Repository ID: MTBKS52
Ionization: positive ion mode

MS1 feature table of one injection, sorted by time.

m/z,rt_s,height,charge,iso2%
735.404,986,1.1e1,-,-
605.585,987,3.6e1,-,-
508.493,987,3.1e1,-,-
217.109,987,2.3e1,-,-
545.483,987,2.3e1,-,-
597.626,987,1.9e1,-,-
794.578,987,1.8e1,-,-
788.613,987,1.6e1,-,-
410.348,987,1.4e1,-,-
470.468,987,1.2e1,-,-
726.696,987,1.1e1,-,-
630.580,987,4.4e1,-,-
595.595,987,4.3e1,-,-
607.599,987,4.3e1,-,-
546.499,987,3.2e1,-,-
649.637,987,3.1e1,-,-
624.634,988,4.5e1,-,-
538.541,988,4.1e1,-,-
560.509,988,3.8e1,-,-
678.682,988,3.7e1,-,-
642.604,988,2.6e1,-,-
529.418,988,1.5e1,-,-
215.131,988,1.1e1,-,-
674.659,988,4.2e1,-,-
749.540,988,2.8e1,-,-
105.957,988,1.6e1,-,-
627.565,988,1.6e1,-,-
565.553,989,3.1e1,-,-
139.991,989,3.0e1,-,-
692.695,989,3.0e1,-,-
518.465,989,1.7e1,-,-
541.548,989,1.6e1,-,-
186.987,989,1.5e1,-,-
380.342,989,1.4e1,-,-
607.591,989,4.7e1,-,-
609.611,989,3.9e1,-,-
635.622,989,3.9e1,-,-
579.564,989,3.6e1,-,-
560.518,989,3.1e1,-,-
702.687,989,2.9e1,-,-
684.624,989,2.5e1,-,-
703.579,989,2.5e1,-,-
443.325,989,2.3e1,-,-
654.579,989,1.9e1,-,-
626.657,989,1.9e1,-,-
617.574,990,3.7e1,-,-
672.657,990,2.9e1,-,-
570.463,990,2.1e1,-,-
724.687,990,1.9e1,-,-
528.547,990,1.8e1,-,-
765.523,990,1.3e1,-,-
574.525,990,3.9e1,-,-
676.660,990,3.9e1,-,-
399.320,990,2.9e1,-,-
510.504,990,2.6e1,-,-
559.496,990,2.4e1,-,-
136.026,990,1.8e1,-,-
809.566,990,1.5e1,-,-
454.367,990,1.1e1,-,-
124.090,990,1.0e1,-,-
615.549,991,3.0e1,-,-
710.667,991,2.7e1,-,-
731.666,991,2.5e1,-,-
687.654,991,2.4e1,-,-
184.987,991,2.4e1,-,-
539.538,991,2.4e1,-,-
746.735,991,2.1e1,-,-
764.534,991,1.7e1,-,-
170.101,991,1.5e1,-,-
610.191,991,5.2e1,-,-
647.614,991,4.4e1,-,-
577.541,991,3.7e1,-,-
535.500,991,2.6e1,-,-
706.520,991,2.2e1,-,-
688.485,991,1.8e1,-,-
407.336,991,1.7e1,-,-
468.455,991,1.2e1,-,-
609.599,992,5.1e1,-,-
540.550,992,3.3e1,-,-
522.496,992,3.2e1,-,-
930.612,992,1.9e1,-,-
626.201,992,1.0e1,-,-
755.705,992,9.3e0,-,-
581.581,992,4.8e1,-,-
182.191,992,3.9e1,-,-
630.589,992,3.6e1,-,-
324.330,992,3.5e1,-,-
546.501,992,2.6e1,-,-
399.309,992,2.4e1,-,-
673.649,992,2.4e1,-,-
482.473,992,2.1e1,-,-
335.276,992,1.2e1,-,-
129.988,992,1.1e1,-,-
554.566,993,5.5e1,-,-
588.543,993,4.5e1,-,-
505.446,993,1.5e1,-,-
380.336,993,1.4e1,-,-
579.571,993,4.0e1,-,-
548.519,993,3.8e1,-,-
603.567,993,3.2e1,-,-
690.689,993,2.9e1,-,-
763.518,993,1.8e1,-,-
625.187,993,1.7e1,-,-
440.375,993,1.6e1,-,-
536.523,994,3.3e1,-,-
641.569,994,3.1e1,-,-
556.587,994,2.2e1,-,-
766.710,994,1.1e1,-,-
576.552,994,5.2e1,-,-
619.591,994,4.6e1,-,-
621.602,994,4.6e1,-,-
563.530,994,3.5e1,-,-
645.599,994,3.0e1,-,-
659.607,994,3.0e1,-,-
520.490,994,2.5e1,-,-
533.476,994,2.3e1,-,-
585.501,994,2.2e1,-,-
519.464,994,1.8e1,-,-
149.938,994,1.1e1,-,-
524.516,995,4.3e1,-,-
602.556,995,4.1e1,-,-
651.645,995,3.5e1,-,-
686.650,995,3.4e1,-,-
668.621,995,3.2e1,-,-
539.529,995,2.6e1,-,-
273.179,995,2.4e1,-,-
217.111,995,2.4e1,-,-
706.701,995,2.3e1,-,-
371.260,995,1.6e1,-,-
758.732,995,1.5e1,-,-
579.560,996,4.0e1,-,-
642.599,996,3.2e1,-,-
658.632,996,3.0e1,-,-
613.542,996,2.8e1,-,-
496.484,996,2.6e1,-,-
710.645,996,2.2e1,-,-
697.643,996,1.9e1,-,-
273.170,996,1.8e1,-,-
384.346,996,1.3e1,-,-
406.328,996,4.5e1,-,-
562.529,996,4.2e1,-,-
601.539,996,3.2e1,-,-
688.661,996,3.0e1,-,-
484.389,996,2.1e1,-,-
927.248,996,1.4e1,-,-
410.356,996,1.3e1,-,-
589.538,997,3.8e1,-,-
647.629,997,3.6e1,-,-
656.615,997,2.9e1,-,-
724.698,997,2.2e1,-,-
569.580,997,2.5e1,-,-
537.512,997,2.4e1,-,-
663.457,997,2.1e1,-,-
704.717,997,2.1e1,-,-
495.466,997,2.0e1,-,-
112.089,997,1.9e1,-,-
507.475,997,1.6e1,-,-
570.599,997,1.5e1,-,-
136.024,997,1.5e1,-,-
171.156,997,1.0e1,-,-
183.199,997,1.0e1,-,-
596.616,998,5.2e1,-,-
605.577,998,5.0e1,-,-
609.613,998,3.9e1,-,-
540.542,998,3.5e1,1,-
217.108,998,2.4e1,-,-
509.466,998,2.2e1,-,-
529.425,998,2.2e1,-,-
559.503,998,1.5e1,-,-
582.594,998,5.4e1,-,-
624.641,998,5.4e1,-,-
648.633,998,5.1e1,-,-
590.563,998,4.7e1,-,-
615.555,998,3.0e1,-,-
642.590,998,2.9e1,-,-
679.676,998,2.4e1,-,-
494.464,998,2.1e1,-,-
630.591,999,3.7e1,-,-
645.611,999,3.1e1,-,-
663.648,999,2.9e1,-,-
512.515,999,2.7e1,-,-
539.543,999,2.4e1,-,-
525.509,999,2.4e1,-,-
570.482,999,2.0e1,-,-
357.262,999,4.2e1,-,-
637.642,999,3.2e1,-,-
506.473,999,2.3e1,-,-
484.482,999,2.1e1,-,-
430.250,999,2.1e1,-,-
129.987,999,1.7e1,-,-
492.439,999,1.5e1,-,-
534.500,1000,3.5e1,-,-
551.530,1000,2.9e1,-,-
577.551,1000,2.9e1,-,-
663.476,1000,2.3e1,-,-
712.658,1000,1.7e1,-,-
541.559,1000,1.7e1,-,-
436.349,1000,5.0e1,-,-
552.549,1000,4.7e1,-,-
338.348,1000,4.4e1,-,-
596.605,1001,4.8e1,-,-
616.575,1001,4.6e1,-,-
567.566,1001,3.7e1,-,-
625.533,1001,2.0e1,-,-
689.680,1001,1.6e1,-,-
505.445,1001,1.5e1,-,-
609.606,1001,4.8e1,-,-
585.515,1001,2.3e1,-,-
652.655,1002,3.7e1,-,-
583.607,1002,2.1e1,-,-
597.622,1002,2.0e1,-,-
533.379,1002,1.8e1,-,-
507.470,1002,1.6e1,-,-
139.986,1002,1.6e1,-,-
575.408,1002,1.6e1,-,-
358.274,1002,1.0e1,-,-
568.583,1002,4.4e1,-,-
401.288,1002,3.7e1,-,-
644.617,1002,3.5e1,-,-
540.553,1002,3.5e1,-,-
591.568,1002,3.4e1,-,-
522.501,1002,3.1e1,-,-
556.464,1002,1.5e1,-,-
542.553,1002,1.4e1,-,-
490.447,1002,1.1e1,-,-
605.584,1003,4.5e1,-,-
621.611,1003,4.0e1,-,-
624.630,1003,3.8e1,-,-
593.576,1003,3.8e1,-,-
589.540,1003,3.6e1,-,-
603.558,1003,3.5e1,-,-
146.985,1003,3.3e1,-,-
642.601,1003,2.7e1,-,-
532.460,1003,1.9e1,-,-
550.530,1003,4.7e1,-,-
694.718,1003,2.1e1,-,-
512.403,1003,1.3e1,-,-
503.341,1003,1.1e1,-,-
182.194,1004,5.0e1,-,-
617.568,1004,3.7e1,-,-
582.601,1004,3.7e1,-,-
670.626,1004,2.5e1,-,-
750.519,1004,2.0e1,-,-
331.201,1004,1.4e1,-,-
564.542,1004,5.4e1,-,-
602.568,1004,3.6e1,-,-
510.491,1004,2.7e1,-,-
102.093,1004,2.0e1,-,-
526.429,1004,1.9e1,-,-
452.412,1004,1.5e1,-,-
492.456,1004,1.1e1,-,-
588.540,1005,4.3e1,-,-
548.509,1005,3.6e1,-,-
643.577,1005,3.2e1,-,-
313.240,1005,3.1e1,-,-
534.495,1005,2.6e1,-,-
537.515,1005,2.4e1,-,-
327.251,1005,1.6e1,-,-
440.352,1005,1.2e1,-,-
477.423,1005,9.1e0,-,-
632.611,1005,5.1e1,-,-
399.310,1005,2.5e1,-,-
736.738,1005,2.0e1,-,-
507.462,1005,1.9e1,-,-
250.185,1005,1.7e1,-,-
489.345,1005,1.6e1,-,-
742.618,1005,1.1e1,-,-
551.527,1006,5.3e1,-,-
598.626,1006,3.0e1,-,-
587.532,1006,2.7e1,-,-
599.524,1006,2.6e1,-,-
518.465,1006,2.3e1,-,-
724.661,1006,1.9e1,-,-
562.525,1006,4.7e1,-,-
574.531,1006,3.3e1,-,-
746.726,1006,2.6e1,-,-
611.514,1006,2.1e1,-,-
597.610,1006,2.1e1,-,-
747.565,1006,1.9e1,-,-
506.456,1006,1.8e1,-,-
619.598,1007,4.5e1,-,-
624.635,1007,4.5e1,1,-
629.572,1007,4.0e1,-,-
600.537,1007,3.6e1,-,-
605.565,1007,3.4e1,-,-
102.130,1007,2.9e1,-,-
673.643,1007,2.5e1,-,-
422.327,1007,1.4e1,-,-
658.623,1007,4.4e1,-,-
633.602,1007,4.4e1,-,-
623.624,1007,3.7e1,-,-
577.551,1007,3.4e1,-,-
560.509,1007,3.0e1,-,-
586.527,1007,3.0e1,-,-
669.599,1007,2.3e1,-,-
103.957,1007,2.2e1,-,-
479.338,1007,1.5e1,-,-
650.657,1008,5.3e1,-,-
621.600,1008,4.1e1,-,-
603.552,1008,3.8e1,-,-
615.561,1008,3.1e1,-,-
559.500,1008,2.4e1,-,-
571.488,1008,1.9e1,-,-
498.494,1008,1.8e1,-,-
723.628,1008,1.5e1,-,-
607.595,1008,5.3e1,-,-
672.634,1008,4.1e1,-,-
647.618,1008,3.6e1,-,-
526.541,1008,3.3e1,-,-
642.595,1008,3.2e1,-,-
146.981,1008,3.1e1,-,-
601.532,1008,3.0e1,-,-
664.480,1008,1.6e1,-,-
692.697,1009,3.8e1,-,-
649.640,1009,3.5e1,-,-
661.643,1009,3.2e1,-,-
583.591,1009,2.8e1,-,-
111.022,1009,2.4e1,-,-
341.275,1009,2.0e1,-,-
542.572,1009,1.8e1,-,-
674.639,1009,4.6e1,-,-
643.588,1009,3.5e1,-,-
637.645,1009,3.4e1,-,-
691.510,1009,2.0e1,-,-
635.627,1010,4.7e1,-,-
652.657,1010,4.4e1,-,-
670.622,1010,2.9e1,-,-
549.509,1010,2.8e1,-,-
520.487,1010,2.4e1,-,-
677.681,1010,1.8e1,-,-
468.440,1010,1.5e1,-,-
771.727,1010,1.0e1,-,-
644.607,1010,4.6e1,-,-
663.462,1010,4.4e1,-,-
539.525,1010,3.1e1,-,-
525.517,1010,2.2e1,-,-
473.348,1010,2.1e1,-,-
639.674,1010,1.7e1,-,-
646.622,1011,5.2e1,-,-
638.654,1011,4.1e1,-,-
554.565,1011,4.0e1,-,-
659.614,1011,3.2e1,-,-
538.170,1011,2.5e1,-,-
537.172,1011,2.5e1,-,-
484.393,1011,1.7e1,-,-
803.559,1011,1.5e1,-,-
366.323,1011,1.3e1,-,-
102.130,1011,3.0e1,-,-
250.181,1011,2.2e1,-,-
685.630,1011,2.2e1,-,-
626.654,1011,2.2e1,-,-
509.488,1011,1.7e1,-,-
279.166,1011,1.6e1,-,-
136.026,1011,1.4e1,-,-
658.611,1012,3.4e1,-,-
686.646,1012,3.3e1,-,-
597.618,1012,3.3e1,-,-
587.518,1012,3.0e1,-,-
630.588,1012,4.2e1,-,-
553.543,1012,4.0e1,-,-
563.526,1012,3.3e1,-,-
656.605,1012,3.2e1,-,-
498.501,1012,1.8e1,-,-
480.442,1012,1.7e1,-,-
541.131,1012,1.3e1,-,-
401.296,1013,3.4e1,-,-
575.522,1013,2.8e1,-,-
653.679,1013,2.3e1,-,-
555.577,1013,1.9e1,-,-
707.492,1013,1.8e1,-,-
663.478,1013,4.0e1,-,-
654.609,1013,2.9e1,-,-
683.601,1013,2.0e1,-,-
341.265,1013,1.8e1,-,-
612.647,1013,1.8e1,-,-
575.405,1013,1.6e1,-,-
468.389,1013,1.5e1,-,-
602.555,1014,5.2e1,-,-
567.559,1014,3.5e1,-,-
700.661,1014,3.3e1,-,-
561.509,1014,3.0e1,-,-
551.538,1014,2.6e1,-,-
149.022,1014,2.4e1,-,-
570.590,1014,2.2e1,-,-
639.549,1014,2.1e1,-,-
710.689,1014,2.1e1,-,-
486.505,1014,1.6e1,-,-
692.660,1014,4.2e1,-,-
591.564,1014,3.9e1,-,-
565.542,1014,3.6e1,-,-
522.497,1014,3.5e1,-,-
558.500,1014,2.1e1,-,-
719.569,1014,1.7e1,-,-
440.365,1014,1.7e1,-,-
136.024,1014,1.7e1,-,-
621.393,1014,1.3e1,-,-
749.546,1014,1.1e1,-,-
358.280,1014,9.6e0,-,-
182.192,1015,4.8e1,-,-
609.592,1015,4.7e1,-,-
